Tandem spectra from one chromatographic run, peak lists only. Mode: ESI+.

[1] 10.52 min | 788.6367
123.0959 / 18
124.0852 / 41
128.0923 / 14
184.0762 / 15
186.1367 / 17
191.0304 / 14
203.0408 / 13
214.0474 / 15
217.0311 / 17
217.1969 / 13
223.0593 / 18
231.2151 / 13
252.2431 / 16
391.2530 / 17
481.7035 / 18
489.3794 / 16
513.3494 / 18
577.4403 / 14
652.5637 / 14
718.6542 / 15
720.4133 / 14
720.6523 / 100
721.6545 / 45
722.5988 / 13
740.4495 / 13
773.5782 / 13
785.5071 / 25
786.5745 / 16

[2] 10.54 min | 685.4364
99.0815 / 3
133.1045 / 6
158.9878 / 4
175.1045 / 4
185.0957 / 4
197.1097 / 5
202.0552 / 3
252.2706 / 3
316.2940 / 3
319.2211 / 3
359.2208 / 5
404.1465 / 3
465.3419 / 3
467.3031 / 6
483.2520 / 3
565.5179 / 3
600.9355 / 3
615.4992 / 55
616.4962 / 32
617.5002 / 8
625.4854 / 4
645.4978 / 4
647.4099 / 3
665.4597 / 3
682.2833 / 4
682.6396 / 4
683.5187 / 5
685.4412 / 100

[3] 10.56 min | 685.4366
133.0956 / 5
251.2515 / 6
279.1268 / 4
356.7060 / 5
368.2182 / 4
390.2508 / 3
411.2498 / 5
421.2168 / 4
441.2498 / 4
442.3062 / 8
457.3821 / 4
555.2795 / 3
565.0716 / 3
591.2347 / 3
594.2112 / 3
615.4221 / 3
615.4997 / 66
615.5549 / 4
616.5143 / 24
617.5015 / 11
618.5049 / 4
626.9311 / 4
627.5279 / 5
645.4890 / 4
649.6007 / 4
664.6003 / 4
682.7079 / 4
685.4399 / 100

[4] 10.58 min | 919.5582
465.2257 / 20
477.2625 / 25
479.2864 / 35
491.2564 / 83
504.3896 / 19
506.2753 / 24
518.2214 / 34
520.2772 / 29
534.2706 / 34
535.2364 / 20
536.2590 / 22
551.2688 / 27
569.2219 / 19
578.2973 / 35
579.2872 / 32
604.2385 / 20
605.2797 / 23
610.2819 / 21
622.2832 / 44
623.2844 / 29
641.2929 / 40
651.2866 / 19
706.3414 / 20
851.3092 / 19
901.5471 / 39
902.5571 / 32
917.6862 / 19
919.5666 / 100

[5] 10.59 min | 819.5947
133.1007 / 7
135.1137 / 7
181.0369 / 7
198.0219 / 7
239.1695 / 6
245.2206 / 5
268.0889 / 11
319.1021 / 7
345.9989 / 5
348.0718 / 8
523.0275 / 6
526.3576 / 5
535.3957 / 6
539.3804 / 12
633.3911 / 11
656.0540 / 6
696.6006 / 6
705.4594 / 16
707.4577 / 6
732.6397 / 8
749.6505 / 5
751.5748 / 7
757.5636 / 5
810.7463 / 9
815.5408 / 8
816.0653 / 10
817.5813 / 25
819.5936 / 100

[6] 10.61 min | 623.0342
142.9437 / 7
242.9239 / 8
247.9363 / 7
267.9426 / 7
289.9458 / 18
290.9359 / 7
307.9441 / 7
329.9638 / 9
331.9522 / 12
351.0055 / 9
352.9461 / 13
371.9657 / 7
393.9779 / 20
396.9715 / 7
413.9893 / 7
415.9654 / 14
457.0053 / 16
475.9863 / 27
477.9310 / 9
477.9924 / 14
482.9164 / 10
540.0108 / 74
541.0150 / 9
558.0240 / 23
577.5258 / 8
619.3975 / 9
621.4219 / 10
623.0363 / 100

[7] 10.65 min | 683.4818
111.0802 / 10
163.1521 / 8
255.0503 / 4
287.0793 / 4
293.2300 / 6
331.2059 / 2
339.2935 / 3
359.2498 / 9
398.2292 / 7
409.2917 / 8
418.3118 / 2
423.3813 / 4
454.1191 / 3
465.3146 / 3
503.9771 / 5
537.2410 / 6
552.3241 / 5
589.2438 / 7
615.4929 / 100
616.3911 / 4
616.4973 / 76
617.5046 / 21
621.5558 / 7
680.2344 / 3
681.2783 / 18

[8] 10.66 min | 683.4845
109.1000 / 3
115.0719 / 4
175.0153 / 3
252.8935 / 3
304.2287 / 4
313.2609 / 4
333.2818 / 2
338.2792 / 5
339.2738 / 2
359.2577 / 2
373.2289 / 4
374.2756 / 2
377.1009 / 2
377.3125 / 4
550.0298 / 2
571.3648 / 4
593.4432 / 2
615.0866 / 2
615.3354 / 3
615.4097 / 4
615.4941 / 100
615.9123 / 2
616.5086 / 24
617.5020 / 15
645.0437 / 3
680.4678 / 3
681.2517 / 5
681.4993 / 2

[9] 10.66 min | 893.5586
142.9492 / 5
155.0663 / 5
216.1363 / 5
219.0569 / 6
338.1689 / 5
363.2112 / 5
429.2252 / 5
457.2659 / 6
494.3346 / 6
539.2399 / 100
540.2379 / 39
541.2347 / 19
547.3438 / 5
565.2353 / 6
570.2606 / 6
571.2734 / 6
583.1794 / 7
583.2288 / 9
583.3372 / 5
614.2415 / 5
615.2609 / 48
616.2581 / 10
665.6252 / 6
706.5037 / 5
778.4985 / 6
787.3200 / 7
891.6614 / 7
893.5544 / 32

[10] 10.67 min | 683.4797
95.0842 / 7
156.0339 / 5
195.0975 / 3
204.1777 / 4
217.1222 / 5
228.1388 / 5
258.2510 / 5
313.2773 / 5
335.2519 / 6
337.2728 / 3
348.3213 / 3
359.2547 / 4
392.3292 / 3
405.2375 / 4
460.2608 / 5
472.9128 / 2
487.3257 / 3
607.3829 / 3
613.9166 / 2
614.8875 / 2
615.4915 / 100
616.4404 / 4
616.4936 / 28
617.5084 / 4
652.3750 / 5
680.6235 / 5
681.2704 / 13
681.6092 / 3

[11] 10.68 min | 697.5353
120.9668 / 10
161.1350 / 11
247.0485 / 10
303.2988 / 9
311.2579 / 11
313.2811 / 12
388.3271 / 11
419.3074 / 17
420.3237 / 12
439.2113 / 22
508.4837 / 9
567.4335 / 9
568.4249 / 10
575.4999 / 25
576.4955 / 26
576.6097 / 11
594.5504 / 10
597.6033 / 12
598.5747 / 13
611.3405 / 10
615.5125 / 13
615.5750 / 12
626.8521 / 11
664.6066 / 10
694.5096 / 14
695.2551 / 11
695.4526 / 11
697.5343 / 100

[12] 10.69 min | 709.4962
129.9881 / 8
337.2778 / 7
359.2455 / 6
412.3772 / 6
439.2010 / 7
490.0578 / 7
495.2352 / 9
495.2760 / 8
496.2668 / 7
548.2237 / 7
551.3301 / 19
607.3846 / 9
619.4047 / 7
622.9788 / 8
641.5067 / 100
642.4120 / 6
642.5111 / 34
643.5411 / 10
643.5851 / 6
644.5207 / 7
651.5699 / 7
663.4178 / 6
663.4741 / 11
689.5469 / 6
706.3724 / 6
706.4576 / 7
707.1531 / 6
707.4335 / 7

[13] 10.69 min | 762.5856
101.0666 / 19
120.9704 / 17
127.0396 / 19
165.0140 / 13
169.0079 / 15
197.1275 / 13
240.1579 / 24
262.0200 / 14
278.1531 / 22
290.2124 / 15
316.1205 / 15
319.2417 / 14
351.2390 / 14
374.2630 / 15
410.3338 / 14
419.1768 / 13
448.3441 / 17
492.3390 / 20
493.3365 / 17
494.3443 / 35
604.3619 / 13
606.4744 / 39
650.4630 / 18
691.6512 / 42
692.6302 / 20
694.5906 / 16
759.5840 / 18
762.5831 / 100

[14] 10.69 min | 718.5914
95.0869 / 100
104.9902 / 66
185.0408 / 92
187.0039 / 43
255.2169 / 45
289.1822 / 73
293.2070 / 67
305.2666 / 74
321.1181 / 55
357.1061 / 62
362.2685 / 58
371.2236 / 100
437.1795 / 57
438.2120 / 53
461.1372 / 46
462.1990 / 45
563.2041 / 44
564.4880 / 52
575.4958 / 46
604.4889 / 42
606.4418 / 72
622.0031 / 48
649.4893 / 56
698.5671 / 86
715.5037 / 47
715.5397 / 61
715.5783 / 93
716.5626 / 52

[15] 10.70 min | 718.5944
104.9934 / 9
106.9953 / 12
124.9330 / 6
147.1122 / 7
151.0742 / 7
169.0164 / 8
194.9987 / 8
245.2284 / 7
281.1360 / 9
309.2056 / 7
311.1619 / 7
319.2238 / 6
333.1661 / 7
335.1662 / 7
337.2895 / 11
351.1407 / 7
404.3506 / 6
461.2073 / 14
513.1096 / 5
523.4728 / 6
574.4846 / 5
597.5001 / 7
672.3562 / 7
677.5213 / 6
679.0240 / 6
702.5638 / 6
716.5729 / 12
718.5961 / 100

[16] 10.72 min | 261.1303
149.0488 / 3
175.1086 / 12
176.0813 / 8
184.0972 / 8
187.0618 / 8
204.1201 / 6
220.1743 / 5
259.1160 / 8
261.1323 / 100

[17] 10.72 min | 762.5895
101.0746 / 8
306.1398 / 9
336.2186 / 9
341.1995 / 8
362.2040 / 8
380.2088 / 13
421.2976 / 9
426.2903 / 9
434.3035 / 8
436.3023 / 8
439.2354 / 12
448.3385 / 8
492.3368 / 17
495.3327 / 11
538.3328 / 8
573.8027 / 8
599.4374 / 8
600.5251 / 12
606.4725 / 16
640.1237 / 8
650.4669 / 45
651.4738 / 26
690.6353 / 15
695.6323 / 11
719.4857 / 8
759.5961 / 8
760.6089 / 21
762.5849 / 100

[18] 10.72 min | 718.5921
105.0142 / 9
117.9504 / 15
119.0887 / 14
124.9364 / 14
162.9033 / 14
195.0041 / 15
219.1951 / 10
264.2282 / 14
272.2420 / 10
277.2220 / 9
283.2068 / 10
311.1496 / 16
319.2220 / 9
348.2554 / 9
375.2148 / 12
409.3808 / 10
419.3258 / 13
437.2292 / 11
461.2129 / 10
462.2002 / 14
476.3796 / 16
561.4505 / 9
653.5195 / 9
659.4884 / 8
673.5212 / 9
697.9716 / 10
715.5196 / 12
718.5903 / 100

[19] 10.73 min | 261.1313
149.0929 / 11
165.0741 / 11
192.8738 / 9
202.8616 / 9
215.1462 / 6
261.1318 / 100

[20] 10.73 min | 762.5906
107.9600 / 21
140.9743 / 22
184.0759 / 22
198.9709 / 20
244.0414 / 14
262.1546 / 15
264.0501 / 22
318.9702 / 13
391.1971 / 16
394.9991 / 14
494.3586 / 35
495.3486 / 18
504.3999 / 16
510.3737 / 17
538.3425 / 31
598.5021 / 13
599.5118 / 19
621.4862 / 25
650.4672 / 24
651.4683 / 21
679.0701 / 15
691.6331 / 32
730.5587 / 16
741.5615 / 13
759.4685 / 15
759.5731 / 19
760.6790 / 13
762.5872 / 100

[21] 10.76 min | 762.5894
120.9683 / 6
164.0020 / 7
184.0981 / 6
198.9822 / 6
226.9593 / 6
260.1178 / 6
306.1384 / 20
308.1352 / 6
352.1369 / 9
362.1969 / 6
382.2114 / 8
408.2130 / 8
409.2072 / 6
426.2108 / 7
449.3621 / 7
464.2515 / 6
474.3254 / 7
494.3559 / 9
539.3379 / 8
540.3430 / 7
548.9061 / 7
565.1028 / 7
605.4733 / 8
650.4606 / 40
651.4789 / 11
691.6414 / 19
760.5951 / 18
762.5920 / 100

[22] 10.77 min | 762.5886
137.1283 / 5
204.9798 / 5
228.0987 / 5
285.1529 / 5
288.1276 / 5
316.1898 / 5
316.2501 / 5
336.2192 / 5
351.2491 / 9
353.2234 / 5
392.2900 / 5
426.2039 / 5
434.3172 / 5
441.2763 / 6
474.3186 / 6
494.3410 / 9
494.3769 / 6
538.3358 / 9
604.4570 / 7
606.4681 / 5
622.0227 / 5
650.4656 / 34
690.6779 / 5
692.6436 / 6
759.5937 / 7
760.5222 / 5
760.5872 / 6
762.5922 / 100

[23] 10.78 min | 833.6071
149.0449 / 9
222.0938 / 9
228.0458 / 8
237.0699 / 12
239.0942 / 17
267.0814 / 16
267.2198 / 9
281.0522 / 10
285.0967 / 19
287.0969 / 8
299.0639 / 15
317.1518 / 8
345.9709 / 10
355.0648 / 19
360.0400 / 11
363.2244 / 7
489.0714 / 8
569.2067 / 9
677.5818 / 7
721.4901 / 10
723.5182 / 8
731.9889 / 7
735.5958 / 8
763.6264 / 10
765.6807 / 8
771.6989 / 10
831.5948 / 25
833.6119 / 100

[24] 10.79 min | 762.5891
101.0689 / 7
179.1318 / 8
184.0986 / 7
249.0289 / 10
262.1463 / 6
296.3029 / 8
306.1311 / 17
316.1205 / 13
334.1403 / 6
362.1987 / 6
362.2302 / 7
367.1990 / 8
380.2248 / 8
382.2223 / 11
418.2758 / 9
448.9148 / 9
449.3225 / 6
458.2444 / 7
539.3460 / 11
560.4626 / 6
593.4620 / 6
633.4564 / 8
650.4680 / 19
652.4598 / 7
677.5840 / 7
719.4720 / 6
744.9732 / 6
762.5942 / 100

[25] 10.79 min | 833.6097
205.1903 / 7
239.0921 / 20
240.1511 / 5
254.9768 / 6
266.0699 / 6
267.0874 / 8
282.0571 / 6
285.0959 / 14
286.0898 / 8
299.0597 / 18
355.0820 / 17
356.0704 / 9
359.0349 / 8
367.2390 / 8
373.2193 / 8
379.2010 / 6
459.3837 / 9
536.3315 / 6
547.3297 / 7
661.4487 / 7
684.5855 / 7
719.5058 / 8
761.5842 / 8
769.4940 / 7
774.6055 / 6
784.3114 / 6
831.6190 / 14
833.6094 / 100

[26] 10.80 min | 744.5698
184.0755 / 4
195.0017 / 29
195.1084 / 3
290.2474 / 3
305.2069 / 3
317.2124 / 7
321.2267 / 4
360.2337 / 4
362.2614 / 3
363.2134 / 3
408.3115 / 5
415.2131 / 3
532.1966 / 5
549.9690 / 3
611.3155 / 3
631.4466 / 3
643.4918 / 3
676.5809 / 100
677.5093 / 5
677.5870 / 40
678.5844 / 7
681.2841 / 4
685.5462 / 3
698.5789 / 3
699.5618 / 3
703.4365 / 3
720.8063 / 4
741.5611 / 3

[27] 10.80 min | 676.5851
199.0008 / 5
269.1442 / 5
349.2949 / 7
359.2699 / 3
415.4275 / 3
478.0578 / 5
483.3307 / 7
494.7731 / 5
507.3353 / 5
532.5721 / 4
542.4475 / 5
562.1516 / 5
606.3398 / 4
606.4719 / 3
607.7708 / 3
650.0958 / 5
664.0295 / 3
672.6171 / 2
673.2529 / 3
673.3894 / 6
673.5275 / 5
674.5207 / 5
674.5854 / 8
674.6459 / 4
676.5790 / 100

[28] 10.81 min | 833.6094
147.0628 / 20
221.0787 / 58
223.0108 / 18
239.0998 / 14
262.0933 / 16
267.0838 / 39
285.0707 / 18
285.0993 / 37
286.0969 / 25
287.0979 / 17
288.0076 / 13
343.0164 / 13
353.1036 / 17
355.0715 / 41
356.0553 / 28
404.2736 / 12
406.3028 / 12
431.0818 / 13
503.3327 / 12
523.2739 / 13
661.4976 / 18
719.4726 / 15
765.5693 / 19
767.3386 / 12
773.5943 / 17
831.5341 / 13
831.6398 / 16
833.6208 / 100

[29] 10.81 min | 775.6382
173.0777 / 74
181.1564 / 80
195.0029 / 74
217.1154 / 94
237.0994 / 65
343.1351 / 51
344.1407 / 70
365.2014 / 85
366.2634 / 90
378.2033 / 68
385.1530 / 58
424.3322 / 50
478.0946 / 77
523.4105 / 55
574.4208 / 55
579.0533 / 54
602.4929 / 51
606.3431 / 69
617.7827 / 60
630.4318 / 46
642.5305 / 50
689.5035 / 56
709.3021 / 52
727.3901 / 53
732.7895 / 93
772.4106 / 57
773.6076 / 100
773.7224 / 65

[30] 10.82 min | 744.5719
184.0723 / 2
195.0041 / 13
281.2318 / 4
289.0982 / 2
310.3216 / 3
317.2118 / 6
319.1845 / 3
333.2125 / 3
337.0334 / 3
408.3738 / 2
461.2181 / 2
474.9717 / 2
475.2441 / 3
519.4012 / 3
551.5189 / 2
552.4736 / 3
565.4339 / 3
574.4955 / 3
667.8464 / 3
676.5834 / 100
677.5848 / 48
678.5915 / 10
679.2507 / 2
698.5837 / 3
699.5605 / 3
725.0441 / 2
742.5106 / 2
744.5742 / 3

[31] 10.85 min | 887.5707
124.1189 / 13
205.0479 / 10
217.0999 / 10
226.9471 / 11
235.2880 / 16
285.9131 / 16
335.2561 / 13
359.1950 / 12
397.2346 / 12
422.2460 / 15
460.2492 / 15
521.2275 / 11
531.2343 / 11
533.2421 / 18
592.2542 / 30
592.3053 / 10
593.2757 / 24
594.3036 / 10
607.2534 / 10
610.2553 / 20
620.4501 / 11
677.5776 / 11
740.5201 / 15
825.5413 / 19
853.5154 / 10
883.9525 / 17
885.5438 / 58
887.5780 / 100

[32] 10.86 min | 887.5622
154.9900 / 12
201.1631 / 9
210.1377 / 10
213.8147 / 12
519.2417 / 10
529.2473 / 12
533.2937 / 10
549.2405 / 13
550.3508 / 14
576.2252 / 9
591.9338 / 13
592.2657 / 31
593.2897 / 23
594.2840 / 9
594.3195 / 12
673.0427 / 12
721.6113 / 9
742.5066 / 9
745.4562 / 10
769.5221 / 11
805.4698 / 10
810.4944 / 11
812.6188 / 13
818.6449 / 9
826.5599 / 16
885.5626 / 62
885.6868 / 9
887.5720 / 100

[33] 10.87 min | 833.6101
199.9528 / 14
201.0211 / 11
222.1031 / 13
249.0799 / 21
250.0786 / 13
267.0806 / 32
395.2350 / 11
417.2935 / 11
461.2888 / 10
462.2971 / 10
579.0388 / 10
624.5439 / 10
661.4397 / 12
662.9720 / 10
671.5978 / 11
676.5778 / 10
692.9957 / 15
700.6194 / 13
719.4854 / 13
720.4481 / 12
731.9870 / 10
753.2583 / 9
773.6001 / 10
781.6085 / 14
793.5978 / 11
830.0848 / 13
831.5909 / 90
833.6093 / 100

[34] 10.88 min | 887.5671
400.1704 / 10
423.2965 / 10
459.3464 / 9
463.3001 / 9
487.2759 / 12
500.3153 / 6
521.2637 / 8
533.2717 / 15
561.2554 / 8
575.2606 / 10
592.2919 / 7
593.2290 / 7
593.2874 / 13
594.2844 / 8
595.2722 / 7
603.2317 / 8
614.4711 / 8
631.4232 / 12
741.4936 / 7
753.4126 / 8
794.9128 / 9
819.1471 / 8
827.5613 / 11
870.5545 / 7
885.5454 / 17
885.5882 / 16
885.6956 / 9
887.5667 / 100

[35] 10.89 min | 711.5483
162.9788 / 7
215.1830 / 14
347.1728 / 10
418.2736 / 8
422.9888 / 7
425.0137 / 10
433.3143 / 13
434.3235 / 9
435.3157 / 10
435.3443 / 9
444.2051 / 10
493.0071 / 9
573.4162 / 10
579.2009 / 8
607.3489 / 8
607.5230 / 14
623.0449 / 7
625.9048 / 10
641.5475 / 20
643.0179 / 9
646.5512 / 8
651.5245 / 18
652.5389 / 12
665.4493 / 8
670.3118 / 11
697.4529 / 7
709.2648 / 8
711.5547 / 100

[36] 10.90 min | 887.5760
158.0106 / 27
247.2098 / 22
262.2413 / 30
303.1376 / 22
409.3755 / 36
459.2201 / 27
532.2709 / 26
534.2603 / 21
545.2082 / 37
560.2416 / 55
565.2945 / 42
592.2605 / 52
593.2698 / 33
594.2526 / 21
595.2862 / 30
718.4708 / 30
720.5939 / 33
761.5978 / 30
778.5152 / 28
789.6054 / 22
818.6252 / 26
819.7205 / 41
840.3809 / 32
857.5432 / 27
880.8437 / 22
885.5504 / 100
885.6208 / 30
885.6745 / 33

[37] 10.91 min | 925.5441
171.1331 / 14
333.1540 / 12
516.2334 / 12
539.2371 / 33
542.2265 / 14
573.2266 / 16
597.2394 / 20
598.2578 / 17
614.2413 / 20
631.2476 / 16
639.1874 / 11
649.4111 / 12
650.2314 / 12
657.2653 / 22
658.2034 / 12
682.2723 / 18
683.2966 / 100
684.2804 / 56
685.3038 / 19
786.5148 / 13
841.5804 / 18
841.6154 / 18
868.5180 / 11
868.6825 / 16
881.6127 / 13
908.5533 / 13
923.5873 / 13
925.5503 / 53

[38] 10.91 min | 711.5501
151.1490 / 3
211.0648 / 3
233.0204 / 5
245.0737 / 3
292.3243 / 4
293.2207 / 4
301.2029 / 4
302.2230 / 4
304.2627 / 3
313.2732 / 3
371.1229 / 3
375.2411 / 4
379.1905 / 4
386.0094 / 4
417.3025 / 4
433.3248 / 20
434.3167 / 4
435.3599 / 5
495.2717 / 3
547.3160 / 4
589.4982 / 4
595.4551 / 3
607.3837 / 3
608.5526 / 3
651.1590 / 4
651.4857 / 3
672.9997 / 3
711.5533 / 100

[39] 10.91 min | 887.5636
217.1049 / 5
233.1876 / 4
236.8831 / 3
379.1743 / 4
460.2314 / 3
473.2628 / 3
515.2406 / 4
530.2251 / 4
533.2349 / 9
548.3736 / 3
575.2597 / 7
592.2643 / 5
593.2703 / 9
594.2614 / 4
605.2104 / 4
734.5417 / 5
757.5524 / 3
777.5150 / 3
779.5560 / 3
821.3862 / 3
822.1364 / 4
827.5010 / 3
827.5598 / 7
828.5718 / 4
834.8784 / 4
885.5411 / 11
885.9625 / 5
887.5700 / 100

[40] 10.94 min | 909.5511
249.1497 / 4
355.0181 / 4
357.0635 / 6
429.0442 / 4
477.2198 / 3
483.3304 / 5
489.0593 / 4
515.2370 / 6
539.2474 / 5
541.2466 / 7
549.2938 / 6
555.2417 / 4
575.2803 / 4
588.2383 / 4
631.3757 / 4
662.2950 / 7
663.3014 / 4
773.5970 / 5
864.9190 / 8
879.5298 / 4
888.5545 / 4
888.8369 / 4
905.5173 / 4
905.5906 / 4
906.5484 / 6
907.5125 / 8
907.6763 / 4
909.5495 / 100

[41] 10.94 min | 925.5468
124.0901 / 8
501.2291 / 8
501.2889 / 11
523.2416 / 8
540.2325 / 8
586.2651 / 10
629.2347 / 9
630.3570 / 8
657.2695 / 8
682.2939 / 11
683.2831 / 100
684.2917 / 21
695.5986 / 9
727.3228 / 8
801.5245 / 11
801.5652 / 20
816.5893 / 8
840.9319 / 10
841.5980 / 10
842.6204 / 13
857.6277 / 9
862.4139 / 8
887.5660 / 8
907.5611 / 8
908.5187 / 10
923.5257 / 23
923.7162 / 9
925.5472 / 50

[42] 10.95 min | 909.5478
117.9601 / 4
167.0585 / 4
209.0268 / 2
265.1428 / 3
341.0432 / 3
341.1885 / 3
355.0591 / 3
356.0655 / 3
356.0823 / 4
414.9892 / 3
419.0249 / 5
431.3398 / 3
504.2377 / 3
509.2335 / 3
516.2441 / 3
517.2349 / 3
539.2433 / 7
571.2245 / 3
590.1116 / 4
633.2201 / 5
650.2621 / 3
663.3008 / 6
711.5176 / 3
753.3434 / 3
869.0295 / 3
873.1129 / 4
907.7689 / 3
909.5512 / 100

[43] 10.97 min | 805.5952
95.0871 / 10
173.9640 / 12
176.9905 / 7
221.0393 / 14
245.2313 / 9
274.0206 / 8
349.2281 / 10
499.3217 / 11
522.3066 / 9
525.3472 / 15
574.3743 / 7
620.4714 / 10
621.4911 / 22
665.5455 / 10
671.5229 / 8
720.6051 / 14
724.6255 / 9
735.5434 / 14
737.4131 / 9
738.9665 / 10
743.4669 / 12
763.6351 / 10
787.4750 / 10
802.5492 / 19
802.5860 / 14
803.0203 / 10
803.5878 / 12
805.5955 / 100

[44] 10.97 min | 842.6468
109.0984 / 11
254.9447 / 11
257.0207 / 13
289.0925 / 11
305.2145 / 14
339.1640 / 13
367.2091 / 13
375.2495 / 12
392.2927 / 8
429.3568 / 15
501.2495 / 8
503.2404 / 11
506.3748 / 11
565.2416 / 41
566.2623 / 25
567.8659 / 12
575.5143 / 13
645.4782 / 8
664.6133 / 11
722.7314 / 8
730.5273 / 33
769.8619 / 14
773.6127 / 8
789.6066 / 10
838.5891 / 13
839.4521 / 14
840.6265 / 40
842.6528 / 100

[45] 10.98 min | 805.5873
97.1016 / 12
124.0899 / 13
128.0314 / 13
146.9776 / 12
184.0700 / 16
245.1525 / 13
362.2046 / 10
383.1847 / 10
396.2987 / 12
409.1731 / 11
486.3609 / 10
526.3746 / 12
568.9896 / 10
589.4608 / 12
599.4841 / 13
620.4899 / 11
656.0602 / 11
672.5236 / 10
689.1941 / 9
719.6066 / 15
733.6385 / 12
758.5320 / 10
763.5712 / 10
801.5027 / 9
802.5773 / 10
802.8840 / 16
803.5992 / 10
805.5896 / 100

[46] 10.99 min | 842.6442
217.2061 / 6
275.2050 / 7
284.1107 / 6
310.9663 / 9
335.0217 / 7
365.2643 / 7
385.4009 / 10
409.3846 / 8
433.3060 / 7
446.3011 / 6
477.3145 / 17
503.2484 / 7
505.2460 / 7
565.2418 / 16
566.2450 / 9
600.3804 / 10
676.9134 / 8
708.4633 / 6
730.5090 / 23
731.5083 / 15
752.5543 / 9
757.5531 / 6
764.9030 / 7
771.2009 / 7
778.5953 / 10
839.6348 / 8
840.6327 / 21
842.6370 / 100

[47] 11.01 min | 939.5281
424.2880 / 10
478.2338 / 10
491.2383 / 17
513.2271 / 31
517.2173 / 10
529.2218 / 13
530.2275 / 17
535.2355 / 69
536.2453 / 22
557.2293 / 23
558.2243 / 12
573.2064 / 32
574.2255 / 22
585.1927 / 16
601.1971 / 10
602.2014 / 11
643.2360 / 15
661.2237 / 20
785.5330 / 11
813.4657 / 13
813.5310 / 100
814.5338 / 31
815.5425 / 23
835.5082 / 23
836.5204 / 20
837.5317 / 15
936.6901 / 11
939.5214 / 59

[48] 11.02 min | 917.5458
517.2238 / 38
518.2301 / 13
535.2338 / 24
536.2420 / 14
551.2281 / 16
552.2362 / 64
553.2393 / 38
565.2469 / 6
579.2218 / 48
580.2283 / 20
581.2349 / 8
593.2462 / 10
593.2748 / 12
594.2689 / 9
595.2542 / 14
596.2496 / 11
607.2628 / 14
611.2476 / 21
620.2200 / 12
621.2333 / 47
622.2421 / 24
623.2300 / 7
639.2491 / 100
640.2484 / 50
899.5324 / 18
900.5287 / 9
915.7014 / 6
917.5492 / 10

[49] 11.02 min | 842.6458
283.0407 / 3
297.0945 / 3
373.1299 / 3
406.1877 / 4
442.2198 / 4
447.7664 / 4
461.2372 / 3
491.2016 / 3
492.3259 / 4
501.3320 / 3
503.2513 / 4
549.2352 / 3
565.2416 / 8
572.3064 / 3
646.6080 / 3
715.6476 / 3
718.0406 / 3
728.4594 / 3
730.5327 / 4
762.0096 / 3
763.0692 / 4
763.8765 / 3
772.5609 / 4
787.5233 / 3
795.0007 / 3
803.9816 / 5
840.6479 / 13
842.6548 / 100

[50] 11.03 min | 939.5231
457.2075 / 15
491.2422 / 37
513.2250 / 28
525.3710 / 13
529.2262 / 26
530.2186 / 16
531.2301 / 13
535.2251 / 76
536.2208 / 17
536.2614 / 21
539.2148 / 17
557.2162 / 27
558.2408 / 13
573.2072 / 14
585.2193 / 29
603.2090 / 15
617.2489 / 30
618.2629 / 15
661.2284 / 31
813.5286 / 100
814.5326 / 42
815.5220 / 15
835.5256 / 45
852.5171 / 14
880.6945 / 13
895.5801 / 14
937.6837 / 16
939.5232 / 82

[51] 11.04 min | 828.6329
179.1041 / 9
207.1311 / 10
209.1858 / 11
291.0139 / 9
377.0850 / 11
378.2631 / 10
391.2858 / 69
391.3416 / 10
392.2817 / 42
456.3292 / 11
552.5076 / 8
572.4102 / 8
573.4008 / 8
575.4248 / 23
576.4311 / 29
628.6081 / 9
643.0393 / 12
673.5820 / 9
704.5565 / 9
740.5267 / 8
759.5743 / 8
761.6174 / 9
762.5652 / 10
762.6236 / 8
771.5672 / 9
780.8368 / 9
824.5375 / 9
828.6332 / 100

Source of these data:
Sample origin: Trachymyrmex septentrionalis fungus garden (with Leucoagaricus fungus)
Mass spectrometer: maXis
Setting: North Carolina (colony collection site)
Health: healthy
Material: fungus garden
Extract: dichloromethane-methanol 2:1
Method: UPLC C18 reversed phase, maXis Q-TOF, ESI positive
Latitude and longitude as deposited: 34.41 N, 78.98 W
Title: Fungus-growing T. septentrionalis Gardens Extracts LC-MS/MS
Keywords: Trachymyrmex septentrionalis
MassIVE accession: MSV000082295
